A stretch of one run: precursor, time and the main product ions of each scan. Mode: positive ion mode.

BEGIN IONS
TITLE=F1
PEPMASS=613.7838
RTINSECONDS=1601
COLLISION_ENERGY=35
557.774 100
593.588 20
END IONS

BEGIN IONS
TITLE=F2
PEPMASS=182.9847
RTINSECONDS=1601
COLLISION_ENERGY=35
141.837 100
END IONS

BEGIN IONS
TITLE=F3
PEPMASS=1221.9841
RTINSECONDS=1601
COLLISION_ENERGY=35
495.923 4
642.133 12
653.891 12
664.245 10
766.202 33
778.374 6
779.043 17
810.550 9
865.938 4
878.042 60
879.327 10
890.362 39
978.041 38
990.202 100
1089.987 46
1091.169 25
END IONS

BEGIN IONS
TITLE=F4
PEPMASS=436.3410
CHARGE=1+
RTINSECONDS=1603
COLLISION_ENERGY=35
148.969 18
390.941 100
END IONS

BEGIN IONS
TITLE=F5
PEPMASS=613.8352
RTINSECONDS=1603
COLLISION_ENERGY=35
415.346 100
END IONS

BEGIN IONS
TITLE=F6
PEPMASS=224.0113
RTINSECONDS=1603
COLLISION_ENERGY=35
165.080 4
173.976 5
182.940 100
188.231 8
193.030 5
206.218 17
207.193 44
207.975 27
END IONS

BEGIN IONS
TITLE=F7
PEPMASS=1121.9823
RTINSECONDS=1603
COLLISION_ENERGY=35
758.168 5
766.037 6
778.173 9
779.031 16
857.964 3
878.249 19
879.176 14
890.189 12
990.038 100
1104.591 5
END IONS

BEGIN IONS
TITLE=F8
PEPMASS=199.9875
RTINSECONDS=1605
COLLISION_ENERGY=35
158.870 100
END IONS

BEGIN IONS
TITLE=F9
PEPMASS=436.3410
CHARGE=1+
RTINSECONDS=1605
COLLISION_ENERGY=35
390.437 8
391.106 100
END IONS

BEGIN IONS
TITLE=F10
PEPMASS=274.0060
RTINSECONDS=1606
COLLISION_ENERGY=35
130.104 49
161.966 88
228.138 43
232.739 100
255.993 92
END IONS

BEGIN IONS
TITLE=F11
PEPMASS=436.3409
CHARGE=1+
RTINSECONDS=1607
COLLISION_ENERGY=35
259.578 7
390.728 100
391.391 34
408.553 8
END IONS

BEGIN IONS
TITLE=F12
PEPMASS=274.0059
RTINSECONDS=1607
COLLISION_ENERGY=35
157.899 6
168.929 9
171.140 100
212.071 20
219.995 11
229.245 37
233.084 10
END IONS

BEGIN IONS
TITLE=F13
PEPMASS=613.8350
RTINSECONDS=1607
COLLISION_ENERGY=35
499.207 100
572.146 22
575.792 30
594.921 50
606.875 42
END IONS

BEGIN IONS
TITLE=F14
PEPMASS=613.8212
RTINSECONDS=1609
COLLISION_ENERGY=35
249.104 100
356.100 79
494.596 14
566.991 39
END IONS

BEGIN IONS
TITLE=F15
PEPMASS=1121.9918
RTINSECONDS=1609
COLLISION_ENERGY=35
753.741 12
779.080 18
990.169 100
END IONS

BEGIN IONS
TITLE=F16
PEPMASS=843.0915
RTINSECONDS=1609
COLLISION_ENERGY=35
795.631 100
824.284 44
825.453 94
END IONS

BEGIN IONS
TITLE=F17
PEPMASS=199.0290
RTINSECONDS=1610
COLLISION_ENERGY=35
70.917 8
79.082 6
83.016 14
83.984 3
92.962 11
95.062 7
96.948 25
106.997 4
108.056 6
113.048 8
121.070 19
123.145 4
124.940 4
127.995 6
137.064 12
138.917 3
141.849 6
157.946 100
180.948 29
END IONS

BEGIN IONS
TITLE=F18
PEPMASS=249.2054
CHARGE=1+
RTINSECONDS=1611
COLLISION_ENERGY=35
100.928 6
114.878 31
116.916 7
172.955 100
203.122 5
220.915 4
231.056 9
END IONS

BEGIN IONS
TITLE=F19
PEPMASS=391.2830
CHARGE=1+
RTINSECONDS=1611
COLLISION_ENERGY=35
148.979 95
149.977 23
167.842 25
279.176 51
279.991 100
336.140 6
350.904 36
END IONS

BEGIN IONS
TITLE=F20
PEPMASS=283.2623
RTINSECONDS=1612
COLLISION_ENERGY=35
94.966 4
123.030 5
125.063 3
132.988 4
135.056 8
148.900 22
151.154 9
155.037 5
157.024 7
177.084 9
185.154 5
199.200 18
209.261 5
213.038 5
221.154 4
225.095 4
228.892 4
242.005 15
247.175 55
248.178 6
263.181 4
265.274 100
268.111 3
END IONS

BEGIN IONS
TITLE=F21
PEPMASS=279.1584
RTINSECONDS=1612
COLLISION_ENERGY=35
148.972 30
167.086 17
204.910 100
237.185 9
237.898 6
261.255 8
END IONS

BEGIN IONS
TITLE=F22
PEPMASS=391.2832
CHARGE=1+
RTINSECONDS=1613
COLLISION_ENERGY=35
148.977 100
150.035 57
166.880 33
168.026 13
181.800 3
193.843 5
218.239 11
261.085 19
261.908 16
279.089 24
279.913 72
337.032 8
350.341 9
351.076 16
375.152 5
383.821 8
END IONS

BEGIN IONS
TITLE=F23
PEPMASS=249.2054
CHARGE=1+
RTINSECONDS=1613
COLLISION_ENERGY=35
114.890 28
116.875 8
172.927 100
175.027 8
231.031 8
END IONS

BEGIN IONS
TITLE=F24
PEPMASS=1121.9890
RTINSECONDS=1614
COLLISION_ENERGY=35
561.447 4
665.946 9
676.226 4
758.288 5
765.970 5
767.192 6
778.048 5
870.023 4
877.989 13
879.132 8
890.089 26
963.265 5
990.120 100
991.110 19
END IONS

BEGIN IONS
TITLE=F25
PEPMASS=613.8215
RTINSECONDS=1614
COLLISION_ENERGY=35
594.712 100
END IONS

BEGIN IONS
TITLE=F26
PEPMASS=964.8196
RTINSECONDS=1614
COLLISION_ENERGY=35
433.508 42
437.269 35
918.484 74
933.555 100
947.159 46
END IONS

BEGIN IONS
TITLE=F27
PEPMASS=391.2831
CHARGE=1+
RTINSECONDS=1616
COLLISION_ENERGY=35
149.004 100
149.941 43
166.958 44
261.722 14
346.247 25
346.998 11
374.071 7
END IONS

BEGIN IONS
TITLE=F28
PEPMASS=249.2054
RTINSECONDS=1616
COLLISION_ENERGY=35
101.107 10
123.078 5
133.027 16
172.957 100
175.139 10
193.089 8
209.053 4
231.034 46
END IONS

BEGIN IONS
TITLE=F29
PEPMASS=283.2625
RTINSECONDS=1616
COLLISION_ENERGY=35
94.976 3
107.064 5
121.050 26
137.054 6
139.074 8
149.044 18
151.053 13
157.180 3
165.034 4
181.093 7
223.182 6
225.177 7
237.274 3
241.096 15
241.948 30
247.101 20
253.291 6
255.308 4
263.919 5
265.307 100
267.076 15
END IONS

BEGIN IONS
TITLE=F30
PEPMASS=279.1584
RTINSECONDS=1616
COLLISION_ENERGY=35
148.898 12
151.120 3
167.045 8
203.011 4
204.921 100
219.021 4
222.883 5
235.082 7
237.873 4
260.936 11
END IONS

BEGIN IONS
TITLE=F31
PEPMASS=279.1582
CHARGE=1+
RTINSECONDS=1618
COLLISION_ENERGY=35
129.022 6
130.958 7
149.145 60
165.188 8
167.014 100
203.089 25
217.273 13
223.050 19
233.182 4
234.138 6
238.201 20
251.110 5
259.199 8
261.218 35
262.169 17
END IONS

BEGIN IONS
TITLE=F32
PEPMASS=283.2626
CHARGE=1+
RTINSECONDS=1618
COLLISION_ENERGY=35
143.059 52
149.007 100
150.944 47
152.863 59
237.079 80
241.877 68
247.008 58
END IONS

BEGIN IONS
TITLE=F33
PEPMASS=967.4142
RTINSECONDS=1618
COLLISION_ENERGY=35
548.002 100
936.805 91
END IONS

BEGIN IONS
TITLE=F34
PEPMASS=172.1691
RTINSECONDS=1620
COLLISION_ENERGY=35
72.878 5
95.073 4
99.965 4
115.955 7
148.943 5
150.845 12
154.062 100
155.177 16
END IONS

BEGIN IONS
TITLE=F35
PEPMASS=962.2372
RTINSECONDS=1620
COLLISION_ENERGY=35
679.555 18
742.050 18
849.539 51
899.493 77
944.812 100
END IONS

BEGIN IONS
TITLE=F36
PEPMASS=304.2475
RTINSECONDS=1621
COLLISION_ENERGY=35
135.136 46
218.844 40
243.154 53
259.267 17
262.919 100
263.740 73
280.765 64
287.170 89
END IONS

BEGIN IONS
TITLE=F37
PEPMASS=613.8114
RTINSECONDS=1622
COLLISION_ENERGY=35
480.948 22
541.165 61
578.691 35
590.468 100
END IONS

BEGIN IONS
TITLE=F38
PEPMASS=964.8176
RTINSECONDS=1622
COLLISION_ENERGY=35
376.068 15
591.130 60
785.445 35
900.967 100
END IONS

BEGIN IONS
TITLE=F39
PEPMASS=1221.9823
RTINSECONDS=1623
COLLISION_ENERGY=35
651.521 3
666.170 6
678.063 7
767.040 11
778.175 4
779.346 7
878.412 5
890.141 24
936.177 11
944.242 7
970.112 15
978.036 39
979.100 5
990.157 68
1090.088 100
1091.185 34
1212.958 9
END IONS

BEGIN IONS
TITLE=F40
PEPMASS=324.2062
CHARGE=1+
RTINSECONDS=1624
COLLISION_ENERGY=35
268.163 100
END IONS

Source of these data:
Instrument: LTQ-FT (Thermo Fisher Scientific)
Run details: a blank or control run
Data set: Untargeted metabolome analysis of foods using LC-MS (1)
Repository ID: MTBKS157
